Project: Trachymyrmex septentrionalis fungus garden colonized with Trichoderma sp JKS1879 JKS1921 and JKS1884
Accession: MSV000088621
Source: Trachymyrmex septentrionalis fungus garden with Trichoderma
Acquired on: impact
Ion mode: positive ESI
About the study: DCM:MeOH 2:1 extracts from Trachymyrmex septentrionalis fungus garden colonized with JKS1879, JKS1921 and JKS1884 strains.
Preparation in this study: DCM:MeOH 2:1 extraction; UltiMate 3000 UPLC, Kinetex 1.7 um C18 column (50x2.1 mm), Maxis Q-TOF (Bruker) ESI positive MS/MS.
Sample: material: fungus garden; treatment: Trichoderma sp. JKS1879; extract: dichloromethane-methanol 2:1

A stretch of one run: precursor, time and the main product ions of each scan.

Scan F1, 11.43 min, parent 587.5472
large (>25%):
587.5461
small (<5%):
296.3193, 326.3775, 338.3770, 585.6033

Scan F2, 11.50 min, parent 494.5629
large (>25%):
300.3258, 494.5590
medium (5-25%):
492.5518
small (<5%):
184.2114, 212.2029, 213.2433, 239.2293, 239.2516, 242.2783, 250.2213, 258.2222, 267.2574, 280.2870, 282.3086, 301.3255, 317.1285, 337.8016, 369.8397, 476.4805

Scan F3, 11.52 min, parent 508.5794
large (>25%):
508.5781
medium (5-25%):
356.3878
small (<5%):
256.2982, 284.3314, 285.3427, 338.3771, 340.3908, 357.3917, 506.5648

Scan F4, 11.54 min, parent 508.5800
large (>25%):
508.5799
medium (5-25%):
356.3890
small (<5%):
256.2706, 256.2994, 257.3043, 284.3305, 285.3269, 338.3785, 340.3897, 341.4025, 357.3927, 506.5685

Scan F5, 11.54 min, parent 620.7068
large (>25%):
620.7072
medium (5-25%):
300.3254, 540.0032, 558.0179
small (<5%):
103.0122, 168.0018, 252.1761, 270.3168, 286.3326, 301.3376, 310.3177, 320.2957, 331.9585, 340.3835, 351.9645, 353.9719, 455.9760, 457.9960, 475.9916, 477.9891, 541.0082, 602.6245

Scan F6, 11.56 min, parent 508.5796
large (>25%):
508.5805
medium (5-25%):
356.3860
small (<5%):
256.3006, 284.3325, 285.3332, 300.3167, 338.3791, 357.3950, 506.5671

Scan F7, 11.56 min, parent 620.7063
large (>25%):
620.7061
medium (5-25%):
300.3257, 393.9628, 540.0023
small (<5%):
95.0883, 118.0062, 131.0070, 137.1358, 178.9943, 204.9742, 274.9370, 282.2556, 296.3296, 352.3904, 384.4108, 413.9831, 415.9711, 478.0022, 520.0114, 617.4531, 618.6791, 618.7226

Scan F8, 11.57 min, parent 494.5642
large (>25%):
300.3247, 494.5617
medium (5-25%):
242.2979, 492.5486
small (<5%):
151.9998, 153.0960, 153.1309, 192.9984, 229.0113, 239.2619, 240.2245, 242.2784, 254.2859, 271.3145, 282.3145, 283.2846, 301.3337

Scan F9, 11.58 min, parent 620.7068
large (>25%):
620.7040
medium (5-25%):
300.3258, 415.9732, 477.9923, 540.0014
small (<5%):
123.0851, 242.2613, 270.3182, 282.2741, 282.3081, 284.3308, 289.9420, 308.7748, 312.3645, 322.3119, 331.9493, 341.3970, 393.9777, 455.9867, 558.0109, 604.6367, 618.6886

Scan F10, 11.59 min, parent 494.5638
large (>25%):
300.3259, 494.5640
medium (5-25%):
100.1147, 282.3239, 328.3579, 338.3700, 492.5418
small (<5%):
153.0553, 165.0188, 182.2005, 239.2550, 261.1416, 284.3416, 285.3368, 301.3347, 338.3309, 354.3815, 361.2424, 397.7957, 398.4348, 492.2856, 492.5829

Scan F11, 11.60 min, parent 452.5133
large (>25%):
452.5163
medium (5-25%):
146.9825, 172.0302, 200.2408, 282.3150, 284.3333, 285.3343, 286.2943, 300.3279, 310.3419, 328.3499, 338.3844, 366.4096, 450.5063

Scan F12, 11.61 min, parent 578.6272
large (>25%):
300.3287, 578.6276
medium (5-25%):
239.2371, 270.3184, 282.3138, 284.3472, 296.3325, 324.3658, 326.3753, 562.6198, 576.6232, 576.6610
small (<5%):
164.1065, 240.2681, 268.2963, 282.2485, 297.3319, 301.3297, 340.3965, 349.2047, 495.9767, 524.5915

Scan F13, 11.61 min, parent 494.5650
large (>25%):
300.3214, 494.5627
medium (5-25%):
242.2843, 270.3135, 282.3165, 301.3173, 492.5522
small (<5%):
117.9596, 156.1427, 236.1462, 246.2199, 284.3367, 401.2317

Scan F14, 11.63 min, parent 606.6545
large (>25%):
606.6541
medium (5-25%):
267.2683, 296.3361, 323.3293, 340.3990, 352.3984, 604.6374
small (<5%):
235.1278, 282.3279, 284.3390, 286.3061, 310.3058, 310.3516, 324.3296, 328.3528, 349.2157, 352.3458, 353.3615, 521.9501, 548.2915, 604.5617

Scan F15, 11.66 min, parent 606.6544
large (>25%):
606.6547
medium (5-25%):
267.2691, 296.3343, 300.3317, 323.3276, 604.6456, 604.6888
small (<5%):
109.1109, 201.0376, 268.2675, 270.3225, 284.3372, 297.3298, 299.3128, 328.3626, 340.3558, 340.3857, 352.3879, 353.3956, 354.4233, 356.3854, 603.5565

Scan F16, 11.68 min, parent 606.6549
large (>25%):
606.6505
medium (5-25%):
267.2839, 296.3314, 324.3278, 328.3514, 353.3943, 590.6643, 604.6799
small (<5%):
123.1196, 282.3097, 298.3406, 323.3267, 338.3862, 351.2221, 354.3685, 356.3810, 591.6339, 591.6713, 603.4338, 604.6008

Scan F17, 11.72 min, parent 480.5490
large (>25%):
480.5486
medium (5-25%):
256.2982, 328.3550
small (<5%):
114.1003, 123.1199, 155.0657, 177.1508, 200.2381, 223.1779, 228.2644, 257.2980, 284.3274, 310.3422, 323.3314, 328.2846, 329.3625, 340.3825, 356.3872, 357.3915, 478.4971

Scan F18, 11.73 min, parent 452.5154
large (>25%):
452.5181
medium (5-25%):
114.1020, 156.1401, 170.0495, 181.0783, 300.3197, 328.3547, 352.3854, 366.4176, 367.3607, 450.4983, 450.5263
small (<5%):
200.2350, 255.0508, 311.3481, 396.4071, 450.4245

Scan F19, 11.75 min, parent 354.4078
large (>25%):
354.4067
medium (5-25%):
153.0216
small (<5%):
142.0068

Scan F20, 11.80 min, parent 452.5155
large (>25%):
452.5163
medium (5-25%):
285.3383, 300.3240, 328.3528, 340.3573
small (<5%):
115.9701, 119.0901, 167.1110, 201.2086, 235.1274, 258.2731, 282.3288, 366.4016, 384.4084, 394.4064, 450.2071, 450.5107

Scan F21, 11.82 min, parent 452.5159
large (>25%):
452.5150
medium (5-25%):
284.3290, 300.3275, 338.3765, 366.4086, 450.5063
small (<5%):
137.1026, 216.2306, 239.1525, 278.2972, 284.3049, 285.3296, 298.3203, 315.1620, 328.3537, 329.3775, 340.3549, 350.3467, 352.3896, 367.3972

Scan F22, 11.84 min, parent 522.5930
large (>25%):
522.5931
medium (5-25%):
239.2405, 270.3131, 282.3160, 296.3294, 310.3435, 328.3539, 520.5748
small (<5%):
153.1754, 211.0982, 256.2929, 267.2674, 268.3044, 271.3192, 284.3306, 297.3326, 300.3262, 329.3694, 340.3861, 352.4015, 463.2569, 515.7377

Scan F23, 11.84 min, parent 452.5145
large (>25%):
452.5150
medium (5-25%):
100.1182, 132.1402, 282.3199, 300.3194, 301.3293, 328.3748, 338.3776, 366.4061, 450.4969
small (<5%):
135.9598, 177.9912, 285.3380, 340.3708

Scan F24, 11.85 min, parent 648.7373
large (>25%):
648.7347
medium (5-25%):
156.1391, 180.9873, 221.0892, 310.3182, 340.3889, 352.3546, 354.3746, 370.3688, 516.9939, 520.3778, 521.0919, 646.7103

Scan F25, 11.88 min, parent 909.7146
large (>25%):
781.5955, 782.6000
medium (5-25%):
207.1061, 501.3518, 519.3519, 525.3500, 780.6208, 783.6043, 909.7111
small (<5%):
261.1862, 317.1956, 447.3409, 573.3853, 597.4816, 600.4353, 643.4792, 645.4830, 669.4983, 687.4787, 751.5847, 782.5273, 782.6817

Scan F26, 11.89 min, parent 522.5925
large (>25%):
522.5948
medium (5-25%):
270.3122, 296.3319, 328.3543, 520.5777
small (<5%):
183.1741, 239.2516, 259.8938, 268.3087, 271.3154, 282.3145, 299.0611, 310.3395, 329.3647, 352.3946, 356.3926, 439.8495, 463.2671, 506.5639, 520.3410

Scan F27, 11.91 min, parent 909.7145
large (>25%):
781.5942, 782.5990, 909.7214
medium (5-25%):
207.1028, 220.1060, 335.2182, 475.2654, 501.3447, 525.3561, 597.4811, 780.5750, 780.6166, 781.5112, 783.5984
small (<5%):
307.2240, 359.2613, 436.2734, 597.4202, 598.4713, 601.3992, 728.5090, 755.5364

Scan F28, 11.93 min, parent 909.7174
large (>25%):
781.5956, 782.5936
medium (5-25%):
207.1025, 501.3539, 525.3562, 573.3777, 783.5894, 909.7117
small (<5%):
317.2058, 318.2088, 597.4757

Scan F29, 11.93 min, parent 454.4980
large (>25%):
300.3246, 452.5174
medium (5-25%):
187.0385, 201.2407, 239.1031, 282.3157, 284.3318, 285.3459, 301.3332, 322.3488, 338.3765, 339.3854, 399.3867
small (<5%):
163.0739, 329.3433

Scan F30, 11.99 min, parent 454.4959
large (>25%):
300.3253, 452.5189
medium (5-25%):
200.2395, 301.3294, 366.3983
small (<5%):
282.3197

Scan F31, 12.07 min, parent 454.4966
large (>25%):
300.3252
medium (5-25%):
282.3171, 301.3286, 452.5182
small (<5%):
302.3320

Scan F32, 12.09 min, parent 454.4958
large (>25%):
300.3252
medium (5-25%):
301.3294, 452.5153
small (<5%):
282.3168

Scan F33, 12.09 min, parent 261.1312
large (>25%):
261.1285
medium (5-25%):
100.0763, 137.0561, 184.0977, 186.0442, 202.0777
small (<5%):
185.1075, 192.0762

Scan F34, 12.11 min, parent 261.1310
large (>25%):
261.1305
medium (5-25%):
138.0654, 160.0546, 164.1071, 172.0909, 184.1046, 218.1188, 247.0758

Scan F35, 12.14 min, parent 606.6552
large (>25%):
606.6584
medium (5-25%):
267.2645, 284.3301, 296.3379, 323.3289, 352.3968
small (<5%):
96.0983, 282.3250, 295.3268, 297.3253, 298.2976, 299.3118, 300.3265, 340.3572, 340.3956, 354.3722, 366.4062, 450.4610, 588.6435, 590.6537, 591.6507, 604.6508

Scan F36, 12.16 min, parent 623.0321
large (>25%):
477.9858, 540.0059, 558.0189, 620.7067, 623.0322
medium (5-25%):
287.9418, 289.9414, 331.9533, 351.9604, 353.9578, 393.9703, 395.9685, 413.9769, 415.9714, 455.9853, 475.9919, 541.0089, 620.6297
small (<5%):
269.9364, 373.9633, 411.9753, 519.9974

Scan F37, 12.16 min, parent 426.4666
large (>25%):
424.4870
medium (5-25%):
200.2361, 256.2947, 272.3030, 338.3795, 356.3888, 357.3902
small (<5%):
284.3287, 295.1794

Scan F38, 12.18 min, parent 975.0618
large (>25%):
440.2475, 971.7565, 975.0669
medium (5-25%):
355.1950, 365.2267, 490.3867, 738.4200, 739.4490, 766.4635, 766.5001, 770.5134, 788.4621, 789.4642, 790.5062, 791.4678, 830.4910, 883.6710, 884.6706, 909.5555, 918.7290, 954.7582, 972.7661

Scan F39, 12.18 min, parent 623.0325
large (>25%):
393.9733, 475.9933, 477.9880, 540.0049, 558.0157, 620.7070, 623.0311
medium (5-25%):
125.9959, 287.9419, 289.9431, 292.9234, 331.9535, 351.9596, 352.9495, 413.9807, 415.9742, 455.9827, 457.9786, 541.0043, 559.0123, 620.6427
small (<5%):
291.9374

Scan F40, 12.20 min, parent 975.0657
large (>25%):
975.0662
medium (5-25%):
430.9146, 440.2422, 653.3593, 738.4111, 788.4609, 789.4713, 790.4696, 791.4584, 792.4781, 884.6671, 909.5489, 971.7509, 972.7563
small (<5%):
226.9520, 355.1974, 489.3789, 498.8984, 740.4105, 769.4835, 769.5182, 883.6657

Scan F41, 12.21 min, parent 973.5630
large (>25%):
226.9539, 362.9282, 430.9152, 498.8977, 566.8897, 738.4054, 788.4724, 790.4738, 791.4845, 792.4723, 883.6851, 971.7575, 973.5654
medium (5-25%):
294.9394, 355.1953, 440.2528, 739.4215, 769.4949, 789.4771, 841.6099, 884.6567, 969.5723

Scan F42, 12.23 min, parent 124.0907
large (>25%):
124.0912
medium (5-25%):
106.0731, 107.0648, 108.0672, 109.0833, 122.0909
small (<5%):
105.0642, 110.0839, 121.0957, 122.0632

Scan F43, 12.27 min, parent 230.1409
large (>25%):
148.0900, 149.0867, 189.1164, 230.1392
medium (5-25%):
107.0666, 124.0908, 131.0625, 147.0929, 172.0886, 190.0951
small (<5%):
105.0577, 108.0514, 108.0701, 121.0803, 125.0739, 127.0748, 145.0666, 150.0889, 186.1039, 212.2363, 213.1154, 216.1330

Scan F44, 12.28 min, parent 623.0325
large (>25%):
393.9691, 455.9885, 475.9934, 477.9898, 540.0050, 558.0165, 623.0330
medium (5-25%):
158.9656, 216.9223, 226.9524, 245.9400, 269.9354, 287.9480, 289.9404, 331.9515, 351.9625, 373.9633, 413.9768, 415.9713, 457.9868, 478.9813, 541.0107

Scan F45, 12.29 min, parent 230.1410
large (>25%):
124.0914, 148.0888, 230.1400
medium (5-25%):
107.0639, 149.0921, 189.1150, 190.1148
small (<5%):
108.0663, 124.0490, 131.0661, 142.1230, 145.1008, 147.0978, 156.0714, 172.0859, 173.0888, 174.1070, 187.0965, 213.1156

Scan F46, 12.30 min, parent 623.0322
large (>25%):
475.9907, 477.9866, 540.0063, 558.0173, 623.0310
medium (5-25%):
125.9963, 226.9527, 274.9310, 289.9412, 291.9405, 331.9538, 351.9595, 352.9449, 353.9612, 393.9681, 413.9716, 415.9717, 416.9492, 455.9895, 457.9937, 541.0149
small (<5%):
394.9648

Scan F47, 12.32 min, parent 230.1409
large (>25%):
124.0906, 148.0885, 230.1408
medium (5-25%):
107.0665, 108.0723, 149.0860, 172.0890, 189.1176, 190.1151
small (<5%):
102.9744, 125.0490, 132.9669, 133.0663, 136.0941, 155.0647, 164.0749, 172.0668, 173.1038, 198.0813, 203.0690, 212.0947, 213.1180

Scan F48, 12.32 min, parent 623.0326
large (>25%):
477.9876, 540.0067, 558.0126, 623.0319
medium (5-25%):
268.9852, 290.9261, 331.9495, 351.9601, 352.9496, 354.9452, 393.9677, 413.9813, 415.9725, 455.9868, 457.9852, 475.9911, 478.9823, 541.0119, 559.0215
small (<5%):
287.9469, 373.9634, 395.9683

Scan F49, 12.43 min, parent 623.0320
large (>25%):
477.9894, 540.0060, 558.0154, 623.0323
medium (5-25%):
289.9442, 331.9531, 351.9599, 353.9529, 393.9691, 413.9765, 415.9724, 455.9848, 457.9785, 475.9911, 541.0079
small (<5%):
204.9760, 247.9336, 269.9356, 290.9251, 291.9387, 395.9657, 478.9906

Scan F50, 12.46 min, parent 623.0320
large (>25%):
477.9886, 540.0068, 558.0163, 623.0331
medium (5-25%):
289.9420, 331.9524, 351.9599, 353.9575, 393.9708, 413.9764, 415.9741, 455.9866, 457.9851, 475.9916, 541.0106
small (<5%):
269.9398, 291.9373, 309.9489, 333.9502, 395.9639, 478.9910, 559.0148

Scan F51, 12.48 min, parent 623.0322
large (>25%):
477.9889, 540.0054, 558.0176, 623.0314
medium (5-25%):
289.9422, 331.9540, 351.9594, 393.9699, 413.9748, 415.9706, 455.9878, 475.9926, 541.0114
small (<5%):
269.9385, 291.9413, 329.9565, 353.9550, 373.9639, 391.9743, 395.9641, 457.9803, 478.9840

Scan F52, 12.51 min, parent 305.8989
large (>25%):
226.8936, 254.8869
medium (5-25%):
133.9759, 172.8638, 173.8665, 180.8908, 190.8798, 200.8629, 202.8723, 203.9359, 208.8869, 214.8932, 215.9081, 217.8808, 220.8552, 221.9153, 224.8951, 225.9051, 235.9003, 252.8969, 253.8856, 282.8835

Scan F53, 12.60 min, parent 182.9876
large (>25%):
97.9747, 113.9695, 131.9778
medium (5-25%):
96.9770, 100.9373, 115.9823, 116.9765, 118.9480, 135.9571, 136.9573, 154.9726, 159.9727
small (<5%):
97.9474, 98.9705, 114.9681, 117.9847, 129.9813, 133.9794, 134.0270, 141.9614, 161.9095, 173.9920

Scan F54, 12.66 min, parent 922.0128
large (>25%):
622.0292, 922.0092
medium (5-25%):
250.9450, 255.2033, 298.9067, 314.0497, 424.0184, 457.9832, 486.3824, 584.9581, 602.0084, 623.0286, 623.0672, 676.5382, 678.9774, 705.9797, 718.6194, 789.9708, 833.5623, 843.3866, 880.9786, 901.6395

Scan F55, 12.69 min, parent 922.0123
large (>25%):
922.0159
medium (5-25%):
284.9239, 300.9311, 359.0273, 394.2602, 602.0304, 622.0257, 705.9756, 712.5009, 752.5162, 770.9584, 788.1782, 848.4833
small (<5%):
150.9445, 222.9288, 224.9413, 233.0681, 266.9112, 500.7573, 501.3589, 568.7253, 685.9775

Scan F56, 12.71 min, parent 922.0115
large (>25%):
922.0163
medium (5-25%):
149.0157, 295.0183, 299.1569, 365.1191, 385.0933, 517.8555, 622.0263, 704.3950, 705.9934, 744.2215, 744.5960, 885.0303

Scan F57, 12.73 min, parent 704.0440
large (>25%):
602.0229, 644.0104
medium (5-25%):
180.9461, 214.9233, 250.9398, 457.9664, 481.2064, 492.8506, 516.2961, 538.5062, 562.0161, 577.8320, 582.0169, 586.5981, 591.9838, 603.0227, 622.0109, 622.0481, 645.0173, 679.9178, 679.9818, 685.9812

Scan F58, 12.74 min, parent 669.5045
large (>25%):
622.0313
medium (5-25%):
540.0045, 582.0112, 602.0240, 623.0338
small (<5%):
250.9385, 455.8905, 530.1357, 550.2651, 603.0438

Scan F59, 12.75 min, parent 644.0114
large (>25%):
602.0200, 644.0117
medium (5-25%):
167.9984, 212.1441, 300.9173, 311.0855, 337.1927, 415.3131, 428.9177, 455.9877, 475.8128, 481.8201, 498.5099, 538.0019, 540.0039, 582.0024, 582.0548, 582.9830, 603.0197, 622.0320, 639.9907, 640.9941

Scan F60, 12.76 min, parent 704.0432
large (>25%):
602.0244, 644.0148
medium (5-25%):
173.0908, 287.9574, 350.8301, 375.0302, 453.7563, 477.9732, 480.7093, 490.0102, 525.7006, 546.1508, 559.4315, 582.0264, 603.0400, 622.0243, 625.2955, 645.0045, 680.0036, 684.0042, 685.9793, 696.9334
